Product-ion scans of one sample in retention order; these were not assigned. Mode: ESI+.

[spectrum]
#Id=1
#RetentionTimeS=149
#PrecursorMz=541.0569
             m/z    Abundance (%)
        156.0129               52
        157.1279               12
        226.9542               10
        271.0349              100
        273.0068               11
        273.0338               10
        319.1353                9
        344.9980               12
        358.9884               11
        474.9577               13

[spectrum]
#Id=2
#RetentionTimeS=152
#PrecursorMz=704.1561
             m/z    Abundance (%)
        126.0524                6
        144.0666               11
        155.0199                6
        173.1305                6
        204.0878                7
        274.0937               16
        293.1020                6
        366.1437                7
        644.0122              100
        645.0059               13

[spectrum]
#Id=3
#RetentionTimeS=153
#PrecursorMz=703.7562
             m/z    Abundance (%)
        124.0799               10
        145.0734               10
        185.0708                7
        204.0894               13
        275.1021               15
        292.1047               11
        622.0221               10
        634.9590                7
        644.0151              100
        645.0091               20

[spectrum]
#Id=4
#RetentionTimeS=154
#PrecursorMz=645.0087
             m/z    Abundance (%)
        192.9626               41
        381.1138               46
        385.2434               41
        405.8200               38
        538.8505               66
        540.4537               39
        564.5875               49
        624.0792               58
        634.2899               47
        645.0157              100

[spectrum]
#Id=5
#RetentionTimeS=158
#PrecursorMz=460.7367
             m/z    Abundance (%)
        185.0938               19
        263.1411              100
        265.1447               12
        330.1685               10
        350.1648               20
        369.1896               24
        378.1944               22
        392.4768               11
        423.0272                9
        460.7377               19

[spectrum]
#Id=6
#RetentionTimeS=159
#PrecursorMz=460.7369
             m/z    Abundance (%)
        126.0493               11
        141.1142               12
        263.1375              100
        269.0526               12
        355.1903               11
        363.1449               15
        368.4065               14
        369.1897               12
        433.0848               14
        456.2279               12

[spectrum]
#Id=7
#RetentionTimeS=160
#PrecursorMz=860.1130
             m/z    Abundance (%)
        228.1821               15
        239.0913              100
        260.1249               15
        415.9147               11
        578.9365               12
        644.0127               13
        677.1091               11
        679.8287               13
        819.4399               14
        858.0245               15

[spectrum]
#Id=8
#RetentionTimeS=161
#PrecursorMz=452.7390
             m/z    Abundance (%)
        195.1135               20
        209.1444               17
        226.9995               14
        263.1397              100
        321.6779               15
        335.0189               16
        345.8404               12
        356.2042               14
        408.2351               18
        430.1755               13

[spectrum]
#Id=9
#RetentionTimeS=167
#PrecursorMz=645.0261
             m/z    Abundance (%)
        185.1283               44
        231.0641               38
        302.9850               42
        432.8310               41
        517.3730               56
        523.0306               45
        539.7568               38
        619.3066               41
        638.3245               51
        645.0193              100

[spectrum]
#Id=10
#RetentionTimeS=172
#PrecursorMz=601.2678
             m/z    Abundance (%)
        211.0875               10
        214.1038               12
        255.1051               13
        285.1123               12
        301.1267               19
        301.1549               26
        411.1561               20
        412.1614               11
        525.8466               12
        601.2715              100

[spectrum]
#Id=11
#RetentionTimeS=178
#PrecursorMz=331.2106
             m/z    Abundance (%)
        115.0439               10
        183.0664                9
        194.9354                9
        205.1081                7
        211.0636               10
        246.9884                7
        301.1161               14
        310.8945               10
        329.1978               19
        331.2093              100

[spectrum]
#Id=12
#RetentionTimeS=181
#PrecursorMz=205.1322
             m/z    Abundance (%)
        145.0597                6
        162.9912                2
        165.0133                4
        178.1170               22
        196.1286                3
        202.0723                4
        205.1331              100

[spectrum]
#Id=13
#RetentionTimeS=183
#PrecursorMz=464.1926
             m/z    Abundance (%)
        115.0550                3
        137.0568                2
        150.0925                3
        203.0693               18
        204.0829                3
        256.0190                3
        288.1612              100
        289.1667               10
        306.9614                2
        464.1952               56

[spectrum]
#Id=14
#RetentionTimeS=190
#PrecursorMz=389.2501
             m/z    Abundance (%)
        158.0202                6
        201.0538                5
        202.9362                6
        258.9211                5
        307.0072                4
        317.0449                5
        345.0651                5
        353.0241                4
        365.2675                7
        389.2532              100

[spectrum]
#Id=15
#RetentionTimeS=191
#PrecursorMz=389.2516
             m/z    Abundance (%)
         82.9464                6
        241.1327                5
        253.7493                8
        258.0934                6
        273.9634                6
        288.1631                6
        288.9240                5
        365.0067                6
        368.4221                9
        389.2497              100

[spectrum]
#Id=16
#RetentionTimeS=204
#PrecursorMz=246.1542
             m/z    Abundance (%)
         80.9473                9
         86.9906                5
        109.8634               11
        110.1306               10
        126.9721               10
        142.1631               40
        143.1674               10
        200.1454               47
        229.1241               41
        246.1557              100

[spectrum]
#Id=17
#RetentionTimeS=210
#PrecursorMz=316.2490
             m/z    Abundance (%)
         85.0270               35
        161.0700                8
        201.0580               10
        229.1112                8
        255.9874                7
        257.1766               13
        274.8857                6
        302.7898                7
        310.8350                7
        316.2535              100

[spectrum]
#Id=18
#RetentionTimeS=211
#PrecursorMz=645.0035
             m/z    Abundance (%)
        279.2755               74
        311.9083               58
        314.8659               60
        337.9918               77
        348.0793               60
        378.9697               62
        431.0166               66
        468.4576               81
        523.6291              100
        547.0223               74

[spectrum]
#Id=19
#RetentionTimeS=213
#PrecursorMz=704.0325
             m/z    Abundance (%)
        117.0862               17
        192.9452               11
        264.1125               11
        292.1087               13
        349.0174               14
        388.8659               11
        549.0967               11
        644.0128              100
        645.0274               29
        679.0316               11

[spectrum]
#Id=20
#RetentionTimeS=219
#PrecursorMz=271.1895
             m/z    Abundance (%)
         83.0182                5
        133.1101                5
        147.0798                6
        153.0958                6
        195.1402                5
        231.0069                5
        240.1076                6
        253.1798                4
        261.1070                6
        271.1896              100

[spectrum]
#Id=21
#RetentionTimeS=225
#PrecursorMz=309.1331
             m/z    Abundance (%)
        251.1762                9
        274.1021                9
        275.1768                5
        298.0864                7
        307.1876               22
        309.1308              100

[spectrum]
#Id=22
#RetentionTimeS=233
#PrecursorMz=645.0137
             m/z    Abundance (%)
        333.1436               44
        333.8750               23
        365.9581               33
        379.0830               29
        408.1037               26
        528.8666               28
        529.0982               23
        555.8762               34
        574.2279               23
        645.0074              100

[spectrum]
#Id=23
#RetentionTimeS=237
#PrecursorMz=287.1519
             m/z    Abundance (%)
        138.1002               16
        143.0461               18
        160.0494               13
        171.0453               43
        201.0540              100
        202.0667               13
        247.1092               13
        252.9078               17
        285.1847               14
        287.1479               37

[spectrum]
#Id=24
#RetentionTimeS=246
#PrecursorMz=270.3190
             m/z    Abundance (%)
         84.0245                8
        118.9887                7
        135.0052                6
        136.0838                9
        145.1079                6
        184.0993                9
        186.2272               10
        249.0034                6
        254.2475                6
        270.3166              100

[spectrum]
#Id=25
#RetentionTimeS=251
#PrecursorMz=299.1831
             m/z    Abundance (%)
         95.0850               50
        118.0585               50
        223.2009               50
        243.2013               48
        245.2309               50
        247.1244               71
        253.0076               66
        263.2007              100
        265.1552               57
        282.2827               41

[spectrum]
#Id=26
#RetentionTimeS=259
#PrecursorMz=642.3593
             m/z    Abundance (%)
        221.0468               42
        272.9488               36
        289.0919               43
        339.2928              100
        371.1794               37
        433.2800               40
        539.0078               37
        552.7948               40
        555.8016               39
        558.3193               45

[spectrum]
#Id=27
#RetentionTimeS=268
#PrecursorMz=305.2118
             m/z    Abundance (%)
        204.8921                6
        264.9295                6
        277.2773                6
        305.2101              100

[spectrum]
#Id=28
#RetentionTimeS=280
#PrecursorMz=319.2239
             m/z    Abundance (%)
         93.0308                5
        175.0589                5
        251.2020                4
        262.1396                4
        271.9208                8
        277.1393                7
        281.9372                5
        289.3137                8
        317.3012                7
        319.2268              100

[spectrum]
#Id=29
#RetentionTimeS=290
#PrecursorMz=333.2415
             m/z    Abundance (%)
        189.1624                6
        193.0444                7
        207.1317               12
        240.2721                5
        271.2103                5
        313.1966                7
        330.9799                6
        331.0578                6
        331.2278               16
        333.2444              100

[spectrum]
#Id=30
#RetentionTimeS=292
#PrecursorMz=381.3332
             m/z    Abundance (%)
        127.0343               14
        129.0701               10
        225.0773               12
        242.8508               10
        278.2174               10
        318.2972               10
        321.2372               10
        343.2316               11
        357.2389               12
        381.3304              100

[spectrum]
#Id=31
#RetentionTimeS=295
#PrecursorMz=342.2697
             m/z    Abundance (%)
         86.0621               26
         93.0709               29
        195.1023               30
        231.2102               37
        264.2307               30
        275.2257               30
        276.8291               32
        293.2390               43
        299.2258               33
        340.2828              100

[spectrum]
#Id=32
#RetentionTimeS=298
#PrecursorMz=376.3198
             m/z    Abundance (%)
         80.9455               14
        218.0628                8
        249.1743                4
        277.2515                4
        318.6966                8
        319.2398                9
        343.2262                7
        344.2297                8
        361.1579                7
        376.3210              100

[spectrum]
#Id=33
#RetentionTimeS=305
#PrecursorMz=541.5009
             m/z    Abundance (%)
        123.1055               11
        148.0542               10
        189.0030                9
        311.3003               13
        317.2435               11
        486.1145               12
        523.5186                9
        524.4866               10
        539.3774               16
        541.4985              100

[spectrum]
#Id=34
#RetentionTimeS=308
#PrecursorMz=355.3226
             m/z    Abundance (%)
         77.0040               33
        117.0737               18
        145.1076               16
        147.0863               27
        295.2868               48
        296.2871               17
        313.2903               24
        331.3032              100
        332.3087               28
        349.3242               16

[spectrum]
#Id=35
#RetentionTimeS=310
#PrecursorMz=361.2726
             m/z    Abundance (%)
         80.9462                8
        184.8904                8
        239.2000                6
        267.2677                7
        301.1489                9
        335.3097               10
        345.1979               11
        346.0155               10
        361.2739              100

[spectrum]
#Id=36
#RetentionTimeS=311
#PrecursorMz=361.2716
             m/z    Abundance (%)
         80.9449                6
         91.0544                9
        207.2165               10
        228.0292               10
        242.9703                8
        249.2668                9
        256.2375               11
        303.2375                6
        341.3253                9
        361.2719              100

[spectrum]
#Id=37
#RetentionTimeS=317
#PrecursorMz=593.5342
             m/z    Abundance (%)
         90.9772               11
        245.2304               15
        291.1601               10
        305.1229               10
        359.2631               13
        549.2877               13
        575.5261               25
        576.5203               34
        591.3630               17
        593.5320              100

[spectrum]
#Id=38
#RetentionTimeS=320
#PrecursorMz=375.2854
             m/z    Abundance (%)
        121.1026                6
        154.9733                6
        159.1154                7
        161.0193                7
        185.0466                6
        265.2543                9
        275.0829                5
        276.8996                8
        300.8245                7
        375.2851              100

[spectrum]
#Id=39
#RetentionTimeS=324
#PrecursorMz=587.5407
             m/z    Abundance (%)
        170.9947                6
        242.1163                6
        360.2259                5
        365.2245                6
        419.8219                6
        503.2624                8
        551.3394                5
        553.4451                6
        585.4313                6
        587.5462              100

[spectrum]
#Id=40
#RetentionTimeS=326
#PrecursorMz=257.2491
             m/z    Abundance (%)
         83.0472                8
         89.0604               10
        103.0731               10
        111.0810                6
        123.1134               11
        129.0877                8
        135.1158                9
        157.1208                6
        177.1472               11
        257.2502              100

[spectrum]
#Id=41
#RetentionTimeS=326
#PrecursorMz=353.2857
             m/z    Abundance (%)
         89.0416               13
         95.0818               17
        113.0568               14
        113.0772               23
        140.9966               13
        164.0841               18
        173.0134               26
        211.1520               13
        331.3070              100
        332.3119               16

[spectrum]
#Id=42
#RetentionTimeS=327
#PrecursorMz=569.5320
             m/z    Abundance (%)
        171.1419                5
        310.3027                6
        331.3075                6
        535.4963                5
        549.4632                5
        551.5175                6
        552.5128                6
        566.5618               11
        567.4059                8
        569.5314              100

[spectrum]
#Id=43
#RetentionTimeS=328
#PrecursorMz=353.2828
             m/z    Abundance (%)
         89.0431                8
        121.0669                8
        133.1047               10
        174.9930                8
        193.0785                9
        313.2937               41
        315.1684                9
        331.3040              100
        332.3002               11
        346.1890                9

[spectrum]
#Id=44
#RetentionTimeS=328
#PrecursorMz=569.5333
             m/z    Abundance (%)
        157.0840               13
        281.2889               12
        311.3118               15
        352.1912               11
        533.3184               15
        549.4489               17
        566.5757               11
        566.6418               12
        567.4409               13
        569.5347              100

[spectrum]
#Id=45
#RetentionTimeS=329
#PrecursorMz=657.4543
             m/z    Abundance (%)
        193.9795                5
        213.9299                6
        273.2614                5
        299.1344                7
        299.2337                6
        421.1007                5
        492.3746               15
        501.2983                7
        562.5917                5
        657.4489              100

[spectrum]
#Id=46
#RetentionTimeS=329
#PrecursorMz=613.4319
             m/z    Abundance (%)
        145.1025                7
        195.0932                5
        210.0800                5
        245.0184                5
        279.2334               19
        299.2561                7
        596.4413                5
        611.3416                7
        611.4184               14
        613.4334              100

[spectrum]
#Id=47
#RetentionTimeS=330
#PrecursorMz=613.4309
             m/z    Abundance (%)
        221.2309                3
        263.2366                4
        281.2675                4
        356.0193                4
        596.5552                5
        599.4659                6
        611.0868                4
        611.3394                4
        611.4220                8
        613.4362              100

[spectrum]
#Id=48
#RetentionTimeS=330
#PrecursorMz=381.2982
             m/z    Abundance (%)
        185.0090               11
        189.0089               10
        203.0224               13
        321.3163               13
        338.3443               11
        339.1885               21
        357.2017                9
        359.1944                7
        379.2867                9
        381.3017              100

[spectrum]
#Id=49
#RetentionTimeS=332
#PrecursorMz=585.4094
             m/z    Abundance (%)
        114.0656               40
        135.1253               39
        143.1080               47
        169.0733               43
        361.2298               78
        362.2385               38
        399.2885               35
        489.2905               37
        583.3937               35
        585.4079              100

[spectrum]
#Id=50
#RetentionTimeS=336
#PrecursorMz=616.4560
             m/z    Abundance (%)
        335.2231               31
        413.9734               20
        475.9900               15
        477.9886               25
        540.0048               21
        558.0103               39
        559.3348               16
        613.4415               50
        614.4403               24
        616.4582              100

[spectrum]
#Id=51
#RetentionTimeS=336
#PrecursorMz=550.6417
             m/z    Abundance (%)
        181.0483               10
        208.1364               10
        223.1689                8
        287.1996                9
        298.3435               20
        381.3097               14
        417.3518               10
        511.3118                8
        547.4250                9
        550.6350              100

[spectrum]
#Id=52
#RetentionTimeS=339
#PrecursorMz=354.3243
             m/z    Abundance (%)
         77.0049               11
        115.9649               11
        145.1073               12
        274.0851               12
        289.2609               14
        313.2881               44
        331.3056              100
        332.3056               20
        349.3152               21
        354.3214               34

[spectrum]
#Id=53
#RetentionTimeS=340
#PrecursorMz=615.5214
             m/z    Abundance (%)
        267.9388               37
        281.2483               70
        286.0888               56
        288.9305               34
        299.2553               41
        335.2259               71
        337.2382               62
        612.4396               36
        613.0809               41
        613.4451              100

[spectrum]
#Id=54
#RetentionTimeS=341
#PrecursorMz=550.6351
             m/z    Abundance (%)
        142.9060                7
        251.2008                5
        279.2301               11
        326.0598                5
        339.1411                6
        381.3011                6
        530.4359                7
        547.3200                5
        548.5010                7
        550.6310              100

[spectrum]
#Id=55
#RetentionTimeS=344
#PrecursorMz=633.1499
             m/z    Abundance (%)
        249.0913                3
        299.0666                3
        301.0591                4
        355.0733                5
        356.0609                3
        357.0716                5
        358.0689                3
        372.1015                6
        373.1080                6
        633.1496              100

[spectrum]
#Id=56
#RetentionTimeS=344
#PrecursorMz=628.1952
             m/z    Abundance (%)
        223.0645               56
        266.9998               33
        281.0516               40
        285.0096               32
        297.0821               60
        355.0730              100
        356.0746               41
        357.0734               41
        371.1043               97
        372.1027               35

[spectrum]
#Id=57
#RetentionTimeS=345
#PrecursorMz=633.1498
             m/z    Abundance (%)
        135.1175                3
        223.0644                4
        357.0693                7
        358.0699                3
        372.1015                3
        373.0962               13
        445.1251                3
        630.5565                4
        631.5339                3
        633.1498              100

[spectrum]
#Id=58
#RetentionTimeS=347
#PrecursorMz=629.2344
             m/z    Abundance (%)
        223.0649                6
        331.1053              100
        332.1066               12
        333.1134                7
        343.0972               31
        355.0821                5
        587.2245                5
        626.2782                5
        627.4534               12
        629.2346               37

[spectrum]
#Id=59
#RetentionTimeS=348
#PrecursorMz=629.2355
             m/z    Abundance (%)
        223.0657                7
        224.0753                9
        331.1058              100
        332.1075               17
        343.1075               29
        344.1065               11
        355.0806                6
        593.4115                8
        627.4243                5
        629.2332               50

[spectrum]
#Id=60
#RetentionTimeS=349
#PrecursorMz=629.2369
             m/z    Abundance (%)
         87.0441               13
        328.2798               13
        331.0985               79
        332.1026               23
        355.0681               38
        362.1642               16
        432.3033               15
        569.3700               12
        611.3342               12
        629.2347              100

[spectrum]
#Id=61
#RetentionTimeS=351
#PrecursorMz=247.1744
             m/z    Abundance (%)
         83.0595               11
        124.0866              100
        125.0882               16
        130.9883               10
        148.0878               21
        155.0604                7
        185.1339                8
        206.1478                9
        212.1450                8
        221.1564               13

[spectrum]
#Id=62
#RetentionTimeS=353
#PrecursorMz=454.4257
             m/z    Abundance (%)
        138.1302               10
        166.1244               34
        184.1383               24
        230.9210                7
        270.3172                9
        381.3214               10
        414.2806                6
        436.4193              100
        437.4197               42
        454.4295               55

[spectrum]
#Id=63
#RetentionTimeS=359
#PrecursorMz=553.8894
             m/z    Abundance (%)
         80.9472               10
        173.1255                9
        185.8944               10
        265.2216                9
        280.8948               11
        333.1388               11
        424.2381                9
        550.6292              100
        551.6364               75
        553.8924                9

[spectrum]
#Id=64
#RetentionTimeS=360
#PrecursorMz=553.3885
             m/z    Abundance (%)
        164.1502                5
        348.2240                5
        350.8307                4
        351.1515                4
        384.3882                4
        533.4611                8
        550.6285              100
        551.4385                5
        551.4764                6
        551.6293               44

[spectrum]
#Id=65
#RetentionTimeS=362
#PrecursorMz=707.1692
             m/z    Abundance (%)
        254.8172                6
        266.0182                7
        291.1991                7
        300.0407                8
        343.7709                8
        357.0513               10
        360.0335                7
        373.0969                9
        668.1398                7
        707.1669              100

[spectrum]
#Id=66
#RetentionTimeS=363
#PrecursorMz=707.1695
             m/z    Abundance (%)
        223.0670                4
        299.7742                2
        355.0705                4
        356.0843                4
        357.0649                2
        371.1006                3
        373.1056                3
        431.0862                3
        447.1175                3
        707.1679              100

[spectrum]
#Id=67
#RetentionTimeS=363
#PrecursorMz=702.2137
             m/z    Abundance (%)
        223.0639               49
        225.0452               35
        297.0829               29
        355.0735              100
        356.0699               37
        371.1055               59
        372.1002               41
        429.0922               53
        446.1278               31
        447.1196               35

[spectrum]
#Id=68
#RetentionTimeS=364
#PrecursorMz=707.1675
             m/z    Abundance (%)
        167.0617                4
        223.0644                5
        357.0754                3
        360.0318                3
        361.0339                2
        372.1021                4
        373.1014                5
        429.1000                3
        431.0957                3
        707.1692              100

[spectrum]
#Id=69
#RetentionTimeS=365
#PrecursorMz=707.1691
             m/z    Abundance (%)
         80.9450                4
        140.0729                4
        158.9659                4
        168.0528                4
        223.0668                5
        291.1080                4
        372.0984                5
        373.0968                4
        642.4824                4
        707.1672              100

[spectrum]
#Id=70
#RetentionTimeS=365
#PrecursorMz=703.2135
             m/z    Abundance (%)
        226.0410               76
        282.0508               39
        285.0132               56
        342.0228               62
        355.0621              100
        371.1002               86
        430.1089               59
        445.1264               94
        559.5224               48
        644.0054               45

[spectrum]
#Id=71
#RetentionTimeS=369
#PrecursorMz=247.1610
             m/z    Abundance (%)
         80.9479               14
        119.9579               10
        124.0865              100
        124.1422                8
        125.0933               11
        148.0914               32
        164.9601               11
        187.1553               13
        189.1190                8
        242.8773                7

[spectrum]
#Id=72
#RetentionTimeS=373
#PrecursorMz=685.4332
             m/z    Abundance (%)
        190.8727                9
        293.8814               10
        296.7982                8
        371.1219                9
        386.2421                8
        400.7432                8
        556.9655               14
        586.6602                8
        647.5641                8
        685.4421              100

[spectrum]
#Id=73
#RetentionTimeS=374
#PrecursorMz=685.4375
             m/z    Abundance (%)
        170.0301                4
        287.1496                4
        303.8261                4
        397.7570                4
        430.6709                5
        448.9003                5
        457.8333                4
        592.5830                4
        646.9800                4
        685.4413              100

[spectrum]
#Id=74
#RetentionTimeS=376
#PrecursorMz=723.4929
             m/z    Abundance (%)
        495.2625                9
        551.3229                5
        552.3395                5
        607.3986               12
        620.8757                4
        663.4495               15
        664.4576                9
        685.4354              100
        686.4414               13
        687.4338                5

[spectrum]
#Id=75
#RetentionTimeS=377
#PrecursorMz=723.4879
             m/z    Abundance (%)
        495.2670                9
        551.3267                8
        607.3890                6
        608.4042                5
        663.4569               16
        664.4695                7
        665.4653                5
        685.4358              100
        686.4376               28
        687.4329                3

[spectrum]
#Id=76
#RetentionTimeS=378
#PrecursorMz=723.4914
             m/z    Abundance (%)
        439.2049                4
        440.2057                3
        607.3883                5
        608.4009                4
        663.4506               15
        664.4573                6
        685.4359              100
        686.3539                4
        686.4357               24
        687.4363                4

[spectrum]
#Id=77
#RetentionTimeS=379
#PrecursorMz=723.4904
             m/z    Abundance (%)
        495.2627                5
        551.3287                4
        552.3372                3
        608.3935                3
        663.4531               15
        664.4578               11
        685.4326              100
        686.4363               31
        687.4460                6
        703.4485                3

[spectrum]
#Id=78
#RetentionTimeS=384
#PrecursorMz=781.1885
             m/z    Abundance (%)
        355.0703               11
        357.0689                9
        358.0579                9
        371.0992                6
        373.1063                9
        430.0881                7
        445.1305                6
        447.1028                6
        663.4603                6
        781.1843              100

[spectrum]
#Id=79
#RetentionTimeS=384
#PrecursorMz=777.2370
             m/z    Abundance (%)
        223.0642               37
        285.0099               27
        297.0858               24
        299.0715               27
        355.0694               80
        356.0701               36
        371.0983              100
        372.1020               35
        429.0898               60
        445.1211               27

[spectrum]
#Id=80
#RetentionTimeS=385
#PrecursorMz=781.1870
             m/z    Abundance (%)
        124.0892                4
        299.0817                4
        355.0762               10
        356.0738                6
        371.1005               11
        372.1005                6
        373.1050                9
        429.0914                5
        446.1247                4
        781.1888              100

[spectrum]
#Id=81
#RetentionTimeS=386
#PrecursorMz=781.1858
             m/z    Abundance (%)
        223.0716                4
        282.0507                4
        342.7811                4
        357.0728                5
        371.1050                6
        372.1038                4
        373.0984                7
        375.1062                3
        445.1261                5
        781.1888              100

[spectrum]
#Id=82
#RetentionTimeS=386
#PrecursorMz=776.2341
             m/z    Abundance (%)
        299.0620               24
        355.0722               84
        356.0729               53
        357.0697               23
        371.0984              100
        372.1063               33
        429.0872               44
        430.0845               24
        445.1211               42
        776.2238               25

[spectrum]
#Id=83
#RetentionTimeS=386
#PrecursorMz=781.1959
             m/z    Abundance (%)
         90.9733               10
        116.1104               23
        267.0039               10
        297.0868               13
        356.0723               21
        357.0653               16
        371.0878               13
        373.0918               13
        460.9561               11
        781.1901              100

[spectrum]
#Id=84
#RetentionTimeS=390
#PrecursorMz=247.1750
             m/z    Abundance (%)
         80.9460                7
         90.9766                9
        124.0886              100
        125.0923               22
        131.9467               12
        148.0875               20
        165.1101                7
        177.0830                8
        199.9906               12
        247.1727               11

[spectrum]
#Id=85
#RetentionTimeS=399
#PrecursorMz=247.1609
             m/z    Abundance (%)
         76.0178                3
         80.9464               15
        107.9643                5
        124.0870              100
        135.9698                3
        164.9717                3
        190.1100                3
        191.0296                3
        206.1410               10
        237.8976                3

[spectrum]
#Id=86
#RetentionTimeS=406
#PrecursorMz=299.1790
             m/z    Abundance (%)
        158.9572              100
        230.2541               35

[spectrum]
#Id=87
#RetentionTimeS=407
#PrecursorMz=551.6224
             m/z    Abundance (%)
         80.9473               76
        107.9667              100
        181.0512               37
        204.9863               39
        250.8846               34
        340.8700               39
        509.0308               38
        514.9521               38
        548.5168               36
        549.4860               76

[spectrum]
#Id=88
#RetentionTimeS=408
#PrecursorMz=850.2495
             m/z    Abundance (%)
        223.0652               18
        355.0721              100
        356.0683               26
        357.0699               21
        371.1075               58
        372.1010               39
        373.0913               29
        429.0911               19
        430.0862               16
        445.1244               40

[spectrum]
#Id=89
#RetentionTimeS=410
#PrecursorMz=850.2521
             m/z    Abundance (%)
        167.0548               31
        281.0536               31
        355.0667              100
        356.0788               57
        357.0704               28
        371.1072               71
        372.1068               35
        430.0934               58
        445.1252               41
        445.2275               26

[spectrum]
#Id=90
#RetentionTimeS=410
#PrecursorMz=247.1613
             m/z    Abundance (%)
         83.0596                7
        124.0882              100
        125.0830                7
        163.9681                5
        165.1133               11
        166.1120                9
        204.8696                8
        206.1426               11
        240.8748                4
        247.1652                8

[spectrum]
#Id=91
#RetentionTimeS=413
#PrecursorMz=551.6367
             m/z    Abundance (%)
         82.9448               24
        126.0272               10
        214.9918               11
        217.9359                7
        219.0243                8
        281.3051                7
        342.8650                8
        351.0993                9
        549.5143                7
        551.6347              100

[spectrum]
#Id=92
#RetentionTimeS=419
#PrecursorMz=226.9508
             m/z    Abundance (%)
         80.9475                9
         90.9761              100
        107.9651               15
        140.9932               11
        143.9626               19
        145.9552               10
        158.9657               30
        161.9700               44
        179.9812               13
        184.9867               14

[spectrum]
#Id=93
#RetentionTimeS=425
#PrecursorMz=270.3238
             m/z    Abundance (%)
         80.9447               49
        132.9922              100
        136.0522               57
        156.0175               33
        162.9077               28
        186.2223               43
        189.1161               34
        200.2488               22
        213.0109               26
        254.2570               33

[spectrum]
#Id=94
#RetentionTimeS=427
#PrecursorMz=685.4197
             m/z    Abundance (%)
        182.8712               74
        244.8411               87
        376.9937               76
        405.9771              100
        449.7385               85
        499.0070               74
        504.8011               80
        513.4116               74
        519.2178               80
        549.3936               87

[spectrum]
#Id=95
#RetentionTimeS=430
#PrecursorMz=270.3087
             m/z    Abundance (%)
        215.1967               55
        230.9778              100

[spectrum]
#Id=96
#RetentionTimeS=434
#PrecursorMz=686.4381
             m/z    Abundance (%)
        209.0967               11
        257.0714               13
        340.8503               11
        355.0800               11
        355.1627               12
        429.0467               12
        429.0831               12
        561.0203               14
        569.3792               17
        686.4384              100

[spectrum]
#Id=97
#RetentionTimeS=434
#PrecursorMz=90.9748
             m/z    Abundance (%)
         78.9968               33
         79.9936               16
         84.9447               16
         88.0024              100
         89.0003               19

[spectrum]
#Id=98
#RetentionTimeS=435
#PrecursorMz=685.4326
             m/z    Abundance (%)
        107.9656                5
        125.0883                5
        276.7856                5
        353.3245                6
        378.9316                5
        381.9291                7
        389.0353                5
        441.8241                5
        458.9077                6
        685.4327              100

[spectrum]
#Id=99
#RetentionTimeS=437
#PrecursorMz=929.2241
             m/z    Abundance (%)
        216.9199               28
        223.0748               28
        281.0581               28
        354.8076               22
        359.0274               24
        448.1366               23
        745.9262               24
        793.7767               27
        869.9578               23
        929.2271              100

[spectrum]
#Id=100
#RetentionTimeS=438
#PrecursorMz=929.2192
             m/z    Abundance (%)
        255.9834               13
        330.1458               13
        371.1027               19
        382.7317               12
        386.8523               12
        432.8152               13
        647.4752               12
        678.7546               15
        701.0020               12
        929.2299              100

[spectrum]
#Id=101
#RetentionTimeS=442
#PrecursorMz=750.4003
             m/z    Abundance (%)
        158.9706               14
        206.8936               21
        334.0700               15
        449.1474               15
        471.1568               16
        685.7454               16
        693.3471               20
        709.3751              100
        710.3953               57
        711.3807               39

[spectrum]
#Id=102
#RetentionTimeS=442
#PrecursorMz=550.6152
             m/z    Abundance (%)
         81.0684               39
        134.0184               38
        158.9659               46
        210.9886               36
        298.3441              100
        341.9726               43
        416.7314               35
        423.1880               37
        438.8481               36
        546.1705               36

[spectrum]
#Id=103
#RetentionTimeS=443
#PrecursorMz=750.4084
             m/z    Abundance (%)
        219.0963                7
        368.7180                7
        377.8294                7
        612.7643                7
        693.3423               21
        709.3792              100
        710.3162                8
        710.3837               70
        711.3867               43
        712.3859               19

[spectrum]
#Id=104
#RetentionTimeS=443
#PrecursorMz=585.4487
             m/z    Abundance (%)
         80.9453               92
        216.9232               82
        270.8372               46
        312.0451               52
        312.7863               51
        362.9244               49
        385.8012               52
        470.9269               54
        583.2436               57
        585.4489              100

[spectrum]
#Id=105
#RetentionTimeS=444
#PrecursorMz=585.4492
             m/z    Abundance (%)
         80.9493               35
        107.9624               37
        184.8919               37
        216.9346               35
        226.9506               57
        240.8564               35
        266.8789               40
        311.3041               36
        385.8963               50
        585.4577              100

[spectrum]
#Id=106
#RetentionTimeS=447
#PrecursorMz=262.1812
             m/z    Abundance (%)
        161.0951                6
        165.0858                4
        189.0904               13
        190.0931                6
        206.1196                6
        220.1583                6
        222.1935                4
        262.1825              100

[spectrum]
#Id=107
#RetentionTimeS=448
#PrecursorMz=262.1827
             m/z    Abundance (%)
        122.0595                8
        124.0943                7
        149.0627                6
        159.0813                6
        161.0969               15
        164.1044                7
        189.0927               14
        221.1636                7
        245.1629                8
        262.1842              100

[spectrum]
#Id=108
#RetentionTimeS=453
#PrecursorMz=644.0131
             m/z    Abundance (%)
        144.0807               10
        293.1599                9
        296.7453                9
        356.8143               11
        394.8461               10
        554.6778                9
        613.9735                9
        617.9125               10
        624.3284               11
        644.0114              100

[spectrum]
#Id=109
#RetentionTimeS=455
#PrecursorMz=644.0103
             m/z    Abundance (%)
        188.9155                6
        196.9473                5
        346.8170                5
        363.7984               12
        398.9048               10
        458.7911                5
        535.9319                6
        537.1485                7
        567.7322                7
        644.0107              100

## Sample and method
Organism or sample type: Homo sapiens
Instrument: maXis
Project: DrugMetabolism
Accession: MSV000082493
